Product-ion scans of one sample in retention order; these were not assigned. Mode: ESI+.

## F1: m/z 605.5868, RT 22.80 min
299.3093 83
341.3640 11
345.3666 4
346.3899 68
369.3665 1
569.7526 8
570.6741 100
587.6796 11
588.6240 76

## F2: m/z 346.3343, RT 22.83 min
95.0769 48
96.1347 24
97.0916 41
98.1010 21
99.1204 23
111.1374 26
121.0948 85
122.1023 15
123.1489 14
125.1195 14
135.1117 100
136.1459 17
139.1565 16
149.1303 47
153.0973 15
158.1825 29
163.1628 23
253.3195 36

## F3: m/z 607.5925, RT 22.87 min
299.2950 18
300.2848 31
301.2333 19
341.3756 6
342.3274 4
346.3607 14
347.3441 28
348.2966 26
495.2994 13
537.4597 6
551.3050 100
552.0192 2
570.8416 4
571.8566 12
572.6266 71
589.7081 14
590.5789 74
591.2059 2

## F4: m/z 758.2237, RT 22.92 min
91.0577 10
149.0454 44
167.0560 27
184.0741 6
221.0852 26
223.0644 4
225.0437 30
239.0959 29
281.0520 34
285.0107 13
299.0628 100
341.0188 20
344.9775 17
355.0711 39
359.0296 74
415.0381 48
429.0900 16
475.0053 6

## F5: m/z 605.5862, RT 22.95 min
153.1360 4
225.2412 2
252.3050 3
264.2736 24
265.2590 26
267.2994 9
282.3454 3
293.2881 2
299.2068 72
300.3182 3
312.3014 3
338.3689 2
346.3310 64
570.6661 100
575.7173 3
577.6146 3
587.5943 44
588.5708 95

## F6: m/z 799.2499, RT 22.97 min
184.0061 48
185.0496 2
533.3361 1
593.6247 2
615.6799 1
621.7360 3
657.5947 27
658.5867 11
738.5608 15
739.6036 100
740.6217 15
755.5670 1
781.8018 1

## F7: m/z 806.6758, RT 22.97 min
294.3285 4
386.3626 2
387.3243 1
390.2281 1
392.2888 100
415.3143 57
418.3328 2
420.2900 3
421.3182 4
422.3981 3
446.3905 1
497.3724 3
538.3735 2
665.5240 5
748.7260 2
788.6348 15

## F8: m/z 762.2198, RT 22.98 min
91.0577 14
149.0454 32
167.0561 21
184.0739 100
185.0778 13
221.0852 14
225.0440 13
239.0956 15
281.0522 14
299.0626 31
300.0629 20
301.0603 38
357.0690 15
359.0285 17
360.0292 15
361.0270 38
362.0262 15
417.0365 19

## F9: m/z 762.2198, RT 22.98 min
184.0526 43
281.0265 58
282.0493 59
283.0429 100
284.0363 30
285.0415 19
343.0923 19
357.1026 17
430.0060 17
431.0966 46
432.0412 34
433.0312 37
504.2465 26
505.1422 65
506.1251 49
507.1339 67
620.6616 29
638.7132 15

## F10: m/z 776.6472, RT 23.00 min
184.0388 100
185.0349 21
186.0164 6
198.0739 1
414.3466 4
483.3387 3
635.6104 6
653.6274 1
733.4995 44

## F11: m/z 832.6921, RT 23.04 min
390.2977 7
415.3879 33
418.2991 100
447.4478 8
492.4395 19
493.4596 11
523.3212 16
633.6949 7
647.6107 39
691.5916 61
731.5825 23
772.5806 15
773.6212 20
774.7547 37
788.5379 16
789.7125 14
814.7369 20
832.6893 80

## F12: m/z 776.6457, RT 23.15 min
184.0198 100
185.0174 22
186.1208 5
732.5651 2

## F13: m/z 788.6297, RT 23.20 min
184.0669 24
185.0478 1
339.3574 1
364.2799 1
392.3418 9
462.3552 2
589.7078 4
647.7590 2
663.6671 1
665.5820 1
712.6303 1
728.6892 2
729.9512 27
730.6512 100

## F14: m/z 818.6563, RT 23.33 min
184.0285 100
185.0287 18
186.0546 4
525.3924 1
758.6340 1

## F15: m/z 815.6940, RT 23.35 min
184.0523 100
185.0654 20
186.1178 6
754.6723 2
755.5858 11
756.6581 4
796.7689 17
797.7241 22

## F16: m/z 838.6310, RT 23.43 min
95.0858 2
97.1017 1
109.1017 1
146.9824 100
147.0031 1
184.0743 1
265.2536 2
467.2553 4
497.3012 1
633.5844 41
652.6035 2
653.6063 8
654.6099 26
655.5640 64
777.5971 2
778.6021 12
779.5580 25
838.6332 11

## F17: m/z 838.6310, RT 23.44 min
654.7540 1
655.6575 14
777.9051 5
778.8716 33
779.9071 100

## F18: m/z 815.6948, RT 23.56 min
184.0609 100
185.0643 22
186.0840 6
754.6859 1
755.7077 2
756.8789 1
757.7366 1
796.7606 10
797.7759 20
798.7903 2

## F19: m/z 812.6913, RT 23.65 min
115.1173 5
146.9828 17
184.0738 100
207.9984 34
229.2156 5
264.2695 16
265.2738 11
280.0002 5
324.0180 5
370.9940 5
441.2351 8
573.2932 5
605.5541 11
607.5743 9
671.6049 7
709.5902 5
729.3347 5
753.5809 8

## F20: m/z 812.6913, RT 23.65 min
208.0052 3
614.7288 2
627.6953 2
629.6448 2
630.6690 2
631.8403 5
632.6788 16
650.8070 3
671.7494 13
692.5201 2
725.6212 3
751.7156 2
752.6202 11
753.7090 31
769.6320 6
792.8248 2
794.7167 100
795.6563 2

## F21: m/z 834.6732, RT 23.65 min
146.9824 4
612.6100 1
630.6219 1
652.6032 31
776.5960 13
834.6740 100

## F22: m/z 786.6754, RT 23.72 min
183.9795 26
392.4656 1
393.2927 2
395.4449 1
522.5674 1
604.6823 1
605.7825 5
606.5936 14
624.5914 2
645.5804 14
689.6865 1
710.1221 1
726.8608 3
727.5333 3
743.6761 2
766.8698 3
768.6183 100
769.4542 2

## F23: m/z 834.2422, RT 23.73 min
149.0454 51
167.0559 34
221.0851 43
225.0438 36
239.0959 55
281.0525 23
285.0107 34
299.0629 74
300.0635 31
301.0609 32
355.0712 100
356.0717 59
357.0692 66
359.0291 39
360.0298 23
361.0269 20
415.0378 24
417.0364 23

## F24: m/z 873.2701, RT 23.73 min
309.2736 5
680.7656 3
687.6366 14
731.6636 68
732.8038 48
749.7398 6
785.8143 6
788.6495 12
790.6732 27
791.7308 6
812.8319 9
813.7040 41
814.7479 15
827.9308 4
829.6260 100
830.7641 40
854.8107 3
855.9666 5

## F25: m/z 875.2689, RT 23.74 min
184.0497 32
532.2593 4
550.2300 8
559.3240 8
619.6744 4
674.4073 4
689.7755 87
690.7024 5
692.6759 4
732.6495 4
733.6724 11
793.0635 7
815.5592 100
816.7386 39
831.6960 15
832.4727 4
856.8174 8
857.7101 6

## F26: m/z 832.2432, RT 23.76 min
149.0456 30
167.0562 17
184.0742 12
221.0854 30
225.0440 22
239.0961 33
281.0524 19
285.0111 26
299.0631 58
341.0194 8
344.9779 10
355.0716 100
359.0300 36
400.9862 6
415.0385 25
418.9973 8
429.0908 7
489.0562 3

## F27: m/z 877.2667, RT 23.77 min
101.0060 5
125.0590 3
137.9543 3
146.9850 3
158.8374 3
184.0739 100
185.0777 11
224.9657 3
239.9712 4
254.2277 4
281.0762 3
368.9083 4
370.1729 3
446.3086 3
520.8630 3
583.4396 3
818.5706 6
819.5742 6

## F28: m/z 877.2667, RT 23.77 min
184.1152 68
549.5733 13
577.7166 21
691.6632 12
693.7351 29
735.8345 90
736.7751 32
789.5094 15
791.9993 20
808.9255 11
812.2232 17
816.9323 13
817.8204 64
818.6859 100
819.7415 59
821.5696 11
838.6776 13
845.8807 23

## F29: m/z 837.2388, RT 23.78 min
267.1232 1
268.9605 1
281.0820 2
282.1374 2
283.0815 3
355.1011 5
356.1183 7
357.0883 12
358.0648 6
359.1276 4
360.0925 2
432.2136 1
505.2556 1
653.6133 3
654.6793 5
776.7753 8
777.6677 56
778.6744 100

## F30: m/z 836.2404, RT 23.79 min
146.9823 22
149.0453 12
221.0848 8
223.0816 7
239.0958 8
299.0625 14
300.0625 7
301.0609 11
355.0707 13
356.0714 12
357.0693 22
358.0692 8
361.0266 9
417.0357 8
652.6025 100
653.6058 37
776.5954 32
777.5931 15

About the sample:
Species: Homo sapiens
Mass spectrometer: LTQ Orbitrap Velos
Sample: strain: HEK293T; treatment: viral protein NSP5 C145A mutant plasmid; time: 48 h; material: cells
Title: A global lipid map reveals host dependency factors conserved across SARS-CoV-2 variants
